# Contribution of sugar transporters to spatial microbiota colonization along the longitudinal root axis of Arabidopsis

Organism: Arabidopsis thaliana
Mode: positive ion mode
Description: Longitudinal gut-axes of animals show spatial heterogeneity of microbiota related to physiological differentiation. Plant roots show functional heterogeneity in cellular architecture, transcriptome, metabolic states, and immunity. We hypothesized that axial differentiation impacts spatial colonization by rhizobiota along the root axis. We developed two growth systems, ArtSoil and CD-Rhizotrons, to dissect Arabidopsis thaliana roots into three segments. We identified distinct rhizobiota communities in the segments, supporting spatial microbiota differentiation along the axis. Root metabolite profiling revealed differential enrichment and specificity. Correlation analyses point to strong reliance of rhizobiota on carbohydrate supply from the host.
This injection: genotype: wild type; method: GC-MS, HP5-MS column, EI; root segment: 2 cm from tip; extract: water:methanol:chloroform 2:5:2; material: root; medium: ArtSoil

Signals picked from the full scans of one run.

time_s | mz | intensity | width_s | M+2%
1004 | 220.221 | 4.2e3 | 1 | -
1004 | 123.117 | 4.0e3 | 2 | -
1004 | 105.071 | 3.9e3 | 2 | -
1004 | 136.090 | 3.4e3 | 2 | -
1004 | 66.046 | 3.1e3 | 2 | -
1004 | 65.040 | 3.0e3 | 2 | -
1004 | 143.056 | 2.9e3 | 3 | -
1004 | 116.033 | 2.8e3 | 3 | -
1004 | 355.272 | 2.5e3 | 2 | -
1004 | 352.283 | 2.5e3 | 1 | -
1004 | 122.110 | 4.3e3 | 2 | -
1004 | 97.066 | 3.3e3 | 4 | -
1004 | 136.123 | 3.2e3 | 2 | -
1006 | 84.058 | 5.4e3 | 3 | -
1006 | 199.118 | 4.2e3 | 3 | -
1006 | 185.102 | 2.7e3 | 3 | -
1006 | 339.276 | 1.8e4 | 2 | 9
1006 | 145.071 | 5.0e3 | 3 | -
1006 | 98.074 | 4.6e3 | 2 | -
1006 | 96.058 | 4.6e3 | 3 | -
1006 | 78.028 | 5.0e3 | 1 | -
1006 | 264.248 | 3.1e3 | 2 | -
1007 | 77.032 | 8.3e3 | 1 | -
1007 | 314.291 | 3.6e3 | 2 | -
1007 | 94.078 | 8.1e3 | 2 | -
1007 | 121.103 | 7.5e3 | 2 | -
1007 | 335.245 | 6.0e3 | 2 | -
1007 | 108.094 | 5.7e3 | 2 | -
1007 | 105.071 | 5.4e3 | 2 | -
1007 | 119.087 | 4.3e3 | 2 | -
1007 | 122.110 | 4.1e3 | 1 | -
1007 | 133.102 | 3.8e3 | 2 | -
1007 | 173.133 | 2.8e3 | 1 | -
1007 | 92.062 | 2.5e3 | 2 | -
1008 | 93.071 | 1.5e4 | 2 | -
1008 | 91.056 | 1.2e4 | 2 | -
1008 | 107.087 | 8.8e3 | 2 | -
1008 | 135.118 | 5.8e3 | 2 | -
1008 | 149.133 | 5.6e3 | 2 | -
1008 | 131.082 | 4.7e3 | 2 | -
1008 | 75.105 | 4.4e3 | 10 | -
1008 | 173.130 | 2.7e3 | 1 | -
1008 | 357.118 | 3.1e3 | 1 | -
1009 | 299.075 | 2.7e3 | 2 | -
1010 | 217.104 | 5.6e3 | 4 | -
1010 | 333.142 | 1.5e4 | 2 | 16
1011 | 131.039 | 5.3e3 | 5 | -
1012 | 191.092 | 7.1e3 | 2 | -
1012 | 372.199 | 1.9e4 | 2 | 10
1012 | 207.123 | 9.4e3 | 2 | -
1012 | 171.077 | 3.9e3 | 2 | -
1012 | 151.058 | 2.9e3 | 2 | -
1013 | 78.026 | 5.0e3 | 9 | -
1015 | 312.275 | 3.0e3 | 1 | -
1016 | 241.164 | 4.3e3 | 2 | -
1016 | 121.103 | 2.5e3 | 2 | -
1016 | 359.303 | 2.3e4 | 2 | 8
1016 | 185.103 | 1.4e4 | 1 | -
1016 | 69.071 | 1.3e4 | 2 | -
1016 | 313.261 | 1.2e4 | 2 | -
1016 | 67.056 | 9.7e3 | 2 | -
1016 | 81.071 | 9.4e3 | 2 | -
1016 | 61.012 | 7.8e3 | 2 | -
1016 | 159.086 | 5.6e3 | 2 | 10
1016 | 187.117 | 5.4e3 | 2 | -
1016 | 97.101 | 5.2e3 | 2 | -
1016 | 297.299 | 5.0e3 | 2 | -
1016 | 111.084 | 4.8e3 | 2 | -
1016 | 299.244 | 4.4e3 | 2 | -
1016 | 241.167 | 4.4e3 | 1 | -
1016 | 109.102 | 4.2e3 | 2 | -
1016 | 97.067 | 4.0e3 | 2 | -
1016 | 71.087 | 3.7e3 | 2 | -
1016 | 93.070 | 3.7e3 | 2 | -
1016 | 227.150 | 3.4e3 | 2 | -
1016 | 255.181 | 3.1e3 | 2 | -
1016 | 84.058 | 3.0e3 | 2 | -
1016 | 89.043 | 3.0e3 | 2 | -
1016 | 112.090 | 2.8e3 | 2 | -
1016 | 229.164 | 2.6e3 | 1 | -
1016 | 111.114 | 2.5e3 | 2 | -
1016 | 131.056 | 2.3e4 | 1 | -
1016 | 132.062 | 1.8e4 | 2 | -
1016 | 201.134 | 1.8e4 | 2 | 7
1016 | 143.055 | 1.1e4 | 2 | -
1016 | 257.197 | 9.8e3 | 2 | -
1016 | 95.087 | 9.6e3 | 2 | -
1016 | 133.068 | 9.2e3 | 1 | -
1016 | 83.086 | 8.3e3 | 2 | -
1016 | 98.074 | 7.6e3 | 2 | -
1016 | 297.228 | 7.6e3 | 2 | -
1016 | 171.086 | 6.5e3 | 2 | -
1016 | 297.297 | 5.7e3 | 2 | -
1016 | 72.041 | 5.6e3 | 2 | -
1016 | 243.180 | 5.4e3 | 1 | -
1016 | 111.082 | 5.1e3 | 2 | -
1016 | 271.213 | 4.7e3 | 2 | -
1016 | 69.032 | 4.3e3 | 1 | -
1016 | 215.149 | 3.9e3 | 2 | -
1016 | 85.050 | 3.4e3 | 2 | -
1016 | 99.066 | 3.1e3 | 2 | -
1016 | 199.118 | 2.9e3 | 2 | -
1016 | 107.087 | 2.5e3 | 2 | -
1016 | 173.101 | 2.5e3 | 2 | -
1016 | 340.284 | 2.5e3 | 2 | -
1018 | 272.119 | 3.8e3 | 1 | -
1018 | 375.087 | 2.8e3 | 2 | -
1018 | 391.083 | 2.6e3 | 2 | -
1018 | 191.095 | 2.3e4 | 2 | 10
1018 | 255.090 | 2.3e4 | 2 | 22
1018 | 369.118 | 2.2e4 | 2 | -
1018 | 149.056 | 1.7e4 | 3 | -
1018 | 243.068 | 1.7e4 | 2 | -
1018 | 239.060 | 1.7e4 | 2 | -
1018 | 497.150 | 1.5e4 | 2 | 25
1018 | 242.118 | 1.5e4 | 2 | -
1018 | 217.108 | 1.5e4 | 2 | -
1018 | 318.153 | 1.4e4 | 2 | 14
1018 | 394.126 | 1.4e4 | 2 | 23
1018 | 317.125 | 1.2e4 | 2 | -
1018 | 387.147 | 1.1e4 | 2 | -
1018 | 308.071 | 1.1e4 | 2 | 11
1018 | 370.124 | 1.1e4 | 2 | -
1018 | 207.035 | 1.0e4 | 2 | -
1018 | 305.147 | 1.0e4 | 2 | -
1018 | 131.038 | 1.0e4 | 2 | -
1018 | 204.102 | 9.0e3 | 2 | -
1018 | 389.132 | 7.8e3 | 2 | -
1018 | 432.207 | 7.2e3 | 2 | -
1018 | 156.063 | 7.2e3 | 2 | -
1018 | 181.071 | 5.9e3 | 2 | -
1018 | 367.104 | 5.6e3 | 2 | -
1018 | 230.112 | 5.5e3 | 2 | -
1018 | 109.031 | 5.4e3 | 2 | 72
1018 | 383.115 | 5.3e3 | 2 | 22
1018 | 155.056 | 5.0e3 | 2 | -
1018 | 306.149 | 4.8e3 | 2 | -
1018 | 381.119 | 4.7e3 | 2 | -
1018 | 371.121 | 4.7e3 | 2 | -
1018 | 469.154 | 4.6e3 | 2 | -
1018 | 113.043 | 4.6e3 | 2 | -
1018 | 221.088 | 4.3e3 | 2 | -
1018 | 313.093 | 3.9e3 | 2 | -
1018 | 346.147 | 3.9e3 | 2 | -
1018 | 417.182 | 3.7e3 | 2 | 27
1018 | 153.071 | 3.5e3 | 2 | -
1018 | 196.989 | 3.3e3 | 2 | -
1018 | 151.040 | 3.2e3 | 2 | -
1018 | 127.056 | 3.2e3 | 2 | -
1018 | 142.079 | 3.0e3 | 2 | -
1018 | 195.008 | 3.0e3 | 2 | -
1018 | 470.159 | 2.9e3 | 2 | -
1018 | 183.052 | 2.9e3 | 2 | -
1018 | 332.167 | 2.7e3 | 1 | -
1018 | 465.087 | 2.7e3 | 2 | -
1018 | 182.971 | 2.7e3 | 2 | -
1018 | 192.994 | 2.6e3 | 2 | -
1018 | 283.048 | 2.5e3 | 2 | -
1018 | 481.117 | 2.5e3 | 2 | -
1018 | 512.174 | 2.5e3 | 2 | 26
1018 | 150.056 | 2.5e3 | 3 | -
1018 | 344.155 | 2.1e4 | 2 | -
1018 | 271.121 | 1.6e4 | 2 | 11
1018 | 133.017 | 1.5e4 | 2 | -
1018 | 270.114 | 1.4e4 | 2 | -
1018 | 373.097 | 1.4e4 | 2 | -
1018 | 345.148 | 1.3e4 | 2 | -
1018 | 212.005 | 1.2e4 | 2 | -
1018 | 133.049 | 1.1e4 | 2 | -
1018 | 81.035 | 1.1e4 | 2 | -
1018 | 433.212 | 9.0e3 | 2 | 22
1018 | 285.027 | 8.8e3 | 2 | -
1018 | 225.051 | 7.5e3 | 2 | -
1018 | 169.071 | 6.0e3 | 2 | -
1018 | 228.096 | 4.4e3 | 2 | -
1018 | 327.130 | 4.2e3 | 2 | -
1018 | 180.957 | 3.9e3 | 2 | -
1018 | 218.107 | 3.9e3 | 2 | -
1018 | 313.090 | 3.8e3 | 2 | -
1018 | 314.098 | 3.8e3 | 2 | -
1018 | 280.075 | 3.5e3 | 2 | -
1018 | 189.079 | 3.4e3 | 3 | -
1018 | 331.162 | 2.9e3 | 2 | -
1018 | 208.036 | 2.7e3 | 2 | -
1018 | 135.005 | 2.7e3 | 2 | -
1018 | 205.104 | 2.6e3 | 2 | -
1022 | 217.107 | 4.1e3 | 1 | -
1024 | 333.143 | 1.5e4 | 2 | 19
1024 | 189.080 | 2.6e3 | 3 | -
1024 | 103.059 | 5.0e3 | 2 | -
1024 | 172.098 | 3.0e3 | 2 | -
1024 | 394.188 | 2.8e3 | 2 | -
1025 | 81.036 | 3.9e3 | 2 | -
1025 | 331.161 | 2.5e3 | 2 | -
1026 | 204.101 | 2.6e3 | 5 | -
1027 | 206.079 | 2.7e3 | 1 | -
1029 | 252.180 | 2.7e3 | 2 | -
1029 | 253.103 | 1.6e4 | 2 | 9
1029 | 84.046 | 5.5e3 | 2 | -
1029 | 135.058 | 2.9e3 | 2 | -
1030 | 110.062 | 2.5e3 | 2 | -
1030 | 130.034 | 2.5e3 | 3 | -
1030 | 207.036 | 1.6e4 | 2 | -
1030 | 326.974 | 5.3e3 | 2 | -
1030 | 504.113 | 2.9e3 | 2 | -
1030 | 296.109 | 2.9e3 | 2 | -
1030 | 341.022 | 2.0e4 | 2 | 23
1030 | 295.106 | 8.2e3 | 2 | -
1030 | 400.990 | 7.9e3 | 2 | 31
1030 | 415.041 | 7.5e3 | 2 | 28
1030 | 267.005 | 6.4e3 | 2 | -
1030 | 503.112 | 5.0e3 | 2 | -
1030 | 324.993 | 4.3e3 | 2 | -
1030 | 208.036 | 3.2e3 | 2 | -
1030 | 265.024 | 3.1e3 | 2 | -
1030 | 534.977 | 2.9e3 | 2 | -
1030 | 416.039 | 2.9e3 | 1 | -
1030 | 217.099 | 2.7e3 | 4 | -
1030 | 460.961 | 2.7e3 | 2 | 33
1030 | 399.010 | 2.7e3 | 2 | -
1030 | 475.011 | 2.7e3 | 2 | -
1030 | 489.061 | 2.5e3 | 2 | -
1030 | 369.125 | 3.0e3 | 2 | -
1047 | 98.060 | 2.8e3 | 2 | -
1049 | 205.108 | 3.0e3 | 3 | -
1049 | 290.127 | 1.3e4 | 3 | 12
1049 | 319.161 | 6.1e3 | 3 | 14
1049 | 133.065 | 4.4e3 | 2 | -
1050 | 217.107 | 7.6e3 | 3 | -
1052 | 131.088 | 3.2e3 | 1 | -
1055 | 369.126 | 5.0e3 | 2 | 24
1055 | 221.087 | 1.3e4 | 2 | 14
1055 | 281.055 | 6.4e3 | 2 | 18
1055 | 295.108 | 6.4e3 | 2 | -
1056 | 245.105 | 3.4e3 | 2 | 17
1056 | 319.160 | 2.6e3 | 2 | -
1059 | 217.099 | 3.3e3 | 2 | -
1060 | 355.345 | 3.6e3 | 1 | -
1061 | 204.102 | 7.4e3 | 2 | -
1062 | 315.107 | 2.1e4 | 2 | 15
1062 | 217.108 | 1.1e4 | 3 | -
1062 | 459.170 | 3.6e3 | 2 | 33
1062 | 133.056 | 2.5e3 | 1 | -
1062 | 191.092 | 2.5e3 | 2 | -
1063 | 299.076 | 1.6e4 | 2 | 13
1063 | 357.117 | 4.9e3 | 2 | -
1063 | 129.039 | 3.3e3 | 3 | -
1063 | 129.072 | 3.2e3 | 3 | -
1063 | 387.148 | 1.3e4 | 2 | 21
1065 | 445.211 | 4.3e3 | 2 | 16
1066 | 81.070 | 2.7e3 | 4 | -
1066 | 72.045 | 8.2e3 | 2 | -
1067 | 133.017 | 5.6e3 | 3 | -
1067 | 133.053 | 3.6e3 | 2 | -
1068 | 315.107 | 2.0e4 | 2 | 14
1068 | 357.117 | 1.7e4 | 2 | 16
1068 | 217.109 | 1.5e4 | 2 | -
1068 | 471.169 | 1.1e4 | 2 | 20
1068 | 160.082 | 8.0e3 | 2 | -
1068 | 129.072 | 7.8e3 | 2 | -
1068 | 129.038 | 6.9e3 | 2 | -
1068 | 204.102 | 5.7e3 | 3 | -
1068 | 157.070 | 5.7e3 | 2 | -
1068 | 191.094 | 5.1e3 | 2 | -
1068 | 218.112 | 4.5e3 | 2 | -
1068 | 161.088 | 4.3e3 | 2 | -
1068 | 89.043 | 4.1e3 | 2 | -
1068 | 211.005 | 3.7e3 | 2 | -
1068 | 101.043 | 3.7e3 | 2 | -
1068 | 130.070 | 3.6e3 | 3 | -
1068 | 103.058 | 3.1e3 | 3 | -
1068 | 225.054 | 2.8e3 | 2 | -
1068 | 117.037 | 2.5e3 | 4 | -
1068 | 247.121 | 1.1e4 | 2 | 10
1068 | 314.099 | 5.4e3 | 2 | -
1068 | 283.047 | 3.2e3 | 2 | -
1068 | 225.056 | 2.5e3 | 2 | -
1068 | 189.080 | 2.5e3 | 1 | -
1070 | 217.102 | 4.8e3 | 7 | -
1073 | 61.027 | 3.2e3 | 2 | -
1074 | 69.070 | 3.0e3 | 10 | -
1074 | 285.282 | 6.7e3 | 2 | -
1074 | 78.028 | 5.2e3 | 50 | -
1074 | 129.090 | 3.1e3 | 1 | -
1075 | 315.107 | 4.5e3 | 3 | -
1076 | 387.148 | 1.2e4 | 2 | -
1076 | 299.076 | 1.0e4 | 2 | -
1076 | 131.038 | 4.8e3 | 17 | -
1076 | 357.117 | 2.8e3 | 2 | -
1078 | 217.098 | 3.4e3 | 2 | -
1079 | 129.059 | 3.5e3 | 2 | -
1083 | 217.108 | 9.7e3 | 1 | -
1084 | 292.138 | 3.7e3 | 2 | -
1084 | 218.112 | 3.0e3 | 2 | -
1084 | 305.146 | 2.7e3 | 2 | -
1084 | 375.152 | 2.5e3 | 2 | -
1085 | 131.076 | 2.8e3 | 2 | -
1087 | 129.040 | 2.5e3 | 3 | -
1087 | 295.107 | 1.3e4 | 2 | 21
1087 | 415.044 | 1.1e4 | 2 | 29
1087 | 267.006 | 1.0e4 | 2 | 22
1087 | 400.993 | 9.5e3 | 2 | 26
1087 | 326.977 | 7.3e3 | 2 | -
1087 | 369.127 | 6.1e3 | 2 | 23
1087 | 324.994 | 5.9e3 | 2 | -
1087 | 265.030 | 4.8e3 | 1 | -
1087 | 399.014 | 3.9e3 | 2 | -
1087 | 475.011 | 3.8e3 | 2 | -
1087 | 460.963 | 3.8e3 | 2 | 28
1087 | 133.045 | 3.4e3 | 3 | -
1087 | 458.980 | 2.8e3 | 2 | -
1087 | 169.070 | 2.7e3 | 2 | -
1087 | 205.057 | 2.7e3 | 2 | -
1087 | 534.983 | 2.5e3 | 2 | -
1087 | 433.200 | 2.5e3 | 2 | -
1087 | 217.110 | 1.9e4 | 2 | 11
1087 | 191.094 | 1.8e4 | 2 | 11
1087 | 307.160 | 5.7e3 | 2 | 12
1087 | 319.163 | 5.6e3 | 2 | 17
1087 | 103.059 | 5.2e3 | 3 | -
1087 | 117.039 | 3.9e3 | 2 | -
1087 | 279.075 | 2.8e3 | 2 | -
1087 | 433.091 | 2.6e3 | 2 | -
1087 | 97.030 | 2.5e3 | 2 | -
1087 | 331.163 | 1.8e4 | 2 | 17
1087 | 259.122 | 7.1e3 | 2 | 11
1087 | 205.108 | 5.5e3 | 2 | -
1087 | 421.214 | 5.0e3 | 2 | 27
1087 | 305.146 | 4.5e3 | 2 | -
1087 | 262.133 | 3.6e3 | 2 | -
1087 | 169.072 | 2.8e3 | 3 | 17
1087 | 129.072 | 2.8e3 | 4 | -
1087 | 189.079 | 2.6e3 | 3 | -
1088 | 204.103 | 7.8e3 | 3 | -
1088 | 91.056 | 3.0e3 | 2 | -
1089 | 387.149 | 2.6e3 | 2 | -
1095 | 117.040 | 4.5e3 | 2 | -
1095 | 78.026 | 4.4e3 | 2 | -
1097 | 217.109 | 1.1e4 | 2 | 10
1097 | 307.160 | 2.7e3 | 2 | 21
1097 | 191.095 | 6.7e3 | 2 | -
1097 | 331.162 | 5.0e3 | 2 | 25
1097 | 319.161 | 3.2e3 | 2 | -
1097 | 262.133 | 2.6e3 | 2 | -
1097 | 259.122 | 2.5e3 | 2 | -
1098 | 127.027 | 2.7e3 | 59 | -
1100 | 331.162 | 3.8e3 | 2 | -
1100 | 217.107 | 9.2e3 | 5 | -
1100 | 191.095 | 5.0e3 | 3 | -
1100 | 319.162 | 2.8e3 | 2 | -
1101 | 103.058 | 3.3e3 | 2 | -
1101 | 259.120 | 2.5e3 | 2 | -
1101 | 307.161 | 2.5e3 | 2 | -
1102 | 182.078 | 4.4e3 | 2 | -
1102 | 169.071 | 4.0e3 | 2 | -
1102 | 205.106 | 3.6e3 | 3 | -
1102 | 204.103 | 1.3e4 | 2 | -
1102 | 361.173 | 6.2e3 | 2 | 21
1106 | 315.108 | 2.2e4 | 2 | 13
1106 | 299.076 | 1.8e4 | 2 | 15
1106 | 387.148 | 1.3e4 | 2 | -
1106 | 389.136 | 6.1e3 | 2 | -
1106 | 191.094 | 4.4e3 | 3 | -
1107 | 105.035 | 4.1e3 | 2 | -
1108 | 217.107 | 1.0e4 | 3 | 12
1111 | 221.088 | 1.0e4 | 2 | 16
1111 | 295.108 | 5.0e3 | 2 | -
1111 | 369.127 | 3.7e3 | 2 | -
1112 | 217.102 | 4.4e3 | 7 | -
1119 | 217.103 | 5.1e3 | 6 | -
1119 | 430.183 | 4.0e3 | 2 | -
1119 | 520.233 | 2.9e3 | 2 | 20
1119 | 360.152 | 3.1e3 | 2 | -
1120 | 78.031 | 4.8e3 | 9 | -
1122 | 217.099 | 3.8e3 | 2 | -
1123 | 315.109 | 2.7e3 | 5 | -
1124 | 78.029 | 4.5e3 | 1 | -
1126 | 165.130 | 2.8e3 | 2 | -
1131 | 361.171 | 3.3e3 | 2 | 15
1131 | 166.071 | 3.3e3 | 2 | -
1133 | 204.103 | 1.4e4 | 2 | -
1135 | 383.376 | 1.8e4 | 2 | -
1135 | 273.137 | 5.6e3 | 2 | -
1135 | 191.095 | 4.6e3 | 2 | -
1135 | 157.071 | 3.9e3 | 2 | -
1135 | 319.162 | 3.3e3 | 2 | -
1135 | 69.071 | 2.9e3 | 2 | -
1135 | 97.103 | 2.7e3 | 2 | -
1135 | 83.086 | 2.6e3 | 2 | -
1135 | 217.107 | 1.3e4 | 2 | -
1135 | 363.188 | 5.3e3 | 1 | 13
1135 | 117.073 | 3.9e3 | 2 | -
1135 | 257.107 | 2.5e3 | 2 | -
1135 | 271.122 | 2.5e3 | 2 | -
1136 | 129.072 | 3.0e3 | 3 | -
1136 | 253.021 | 3.1e3 | 15 | -
1138 | 78.035 | 6.1e3 | 15 | -
1139 | 172.118 | 2.1e4 | 2 | -
1139 | 84.082 | 1.5e4 | 2 | -
1139 | 129.073 | 9.3e3 | 2 | -
